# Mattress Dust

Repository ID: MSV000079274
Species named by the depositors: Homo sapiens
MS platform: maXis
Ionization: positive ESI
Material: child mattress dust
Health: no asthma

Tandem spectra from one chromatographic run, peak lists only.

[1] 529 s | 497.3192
497.319  100%
177.110  7%
144.076  7%
494.319  5%
333.188  5%
377.210  4%
133.086  4%
494.810  4%
481.264  3%
166.088  3%
289.163  3%
375.195  3%
413.287  2%
419.224  2%
421.225  2%
385.255  2%
378.225  2%
495.311  1%

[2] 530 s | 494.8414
133.086  100%
144.076  90%
377.211  43%
177.112  40%
333.187  33%
289.160  29%
481.262  27%
166.089  22%
221.138  22%
117.089  19%
429.289  17%
378.215  16%
240.108  15%
155.098  15%
210.117  14%
419.230  14%
134.090  13%
443.297  13%

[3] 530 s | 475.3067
475.304  100%
133.085  8%
473.344  8%
166.086  6%
472.800  5%
177.111  5%
377.219  4%
375.214  4%
144.075  4%
221.135  4%
437.248  4%
333.186  3%
289.163  3%
419.221  3%
472.291  2%
311.295  2%

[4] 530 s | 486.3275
177.109  100%
377.219  87%
133.086  86%
333.188  81%
427.206  65%

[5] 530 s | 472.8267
133.085  100%
333.189  69%
377.211  67%
177.109  52%
289.161  43%
144.075  41%
188.103  31%
221.141  31%
178.116  30%
375.202  30%
435.227  23%
378.212  22%
146.094  21%
421.245  21%
450.281  21%
409.184  20%
413.289  20%
399.265  19%

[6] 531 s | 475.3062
475.305  100%
472.299  9%
133.083  7%
473.345  6%
177.113  6%
472.799  4%
333.191  4%
166.088  4%
144.075  4%
377.215  3%
289.160  3%
311.297  3%
221.136  2%
385.252  2%
196.085  2%
375.204  2%
282.277  2%

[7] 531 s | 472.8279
133.085  100%
377.214  71%
333.189  56%
177.109  44%
221.137  35%
311.293  33%
289.160  33%
188.098  25%
419.218  19%
347.164  19%
144.079  18%
413.286  18%
134.088  17%
391.193  17%
189.040  16%
450.790  15%
178.114  15%

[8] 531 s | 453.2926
453.294  100%
177.110  9%
133.086  8%
450.785  6%
144.073  6%
166.088  5%
134.088  4%
451.294  4%
277.089  4%
450.279  4%
333.187  4%
289.153  4%
233.067  3%

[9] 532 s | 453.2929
453.291  100%
133.083  9%
450.282  6%
450.785  6%
177.114  5%
375.196  5%
451.287  4%
437.238  4%
233.069  4%
334.191  4%
144.074  4%
221.132  4%

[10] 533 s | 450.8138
369.296  100%
133.085  41%
377.213  23%
177.108  21%
333.188  20%
437.231  19%
289.165  14%
435.195  14%
207.056  12%
321.121  12%
334.193  12%

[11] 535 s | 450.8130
369.295  100%
370.301  20%
371.303  8%

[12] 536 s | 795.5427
795.543  100%

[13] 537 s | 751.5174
751.517  100%
177.111  1%
748.573  1%

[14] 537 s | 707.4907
707.490  100%
133.084  1%

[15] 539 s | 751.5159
751.517  100%

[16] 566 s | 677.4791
677.481  100%

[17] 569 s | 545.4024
545.403  100%

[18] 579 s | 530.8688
177.111  100%
133.084  79%
333.189  57%
144.075  44%
529.369  38%
377.212  34%
289.162  34%
166.085  32%

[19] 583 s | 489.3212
489.319  100%
177.112  12%
333.190  12%
377.216  10%
481.265  7%
133.085  6%

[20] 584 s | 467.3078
467.306  100%
177.111  15%
133.086  10%
221.134  10%
464.299  10%
464.797  7%

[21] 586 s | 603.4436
603.443  100%
603.370  2%

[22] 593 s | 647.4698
647.470  100%

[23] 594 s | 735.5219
735.523  100%

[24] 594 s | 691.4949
691.496  100%
133.084  1%

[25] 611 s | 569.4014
569.401  100%
177.114  5%

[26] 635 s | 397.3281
397.327  100%
382.404  17%
352.390  7%
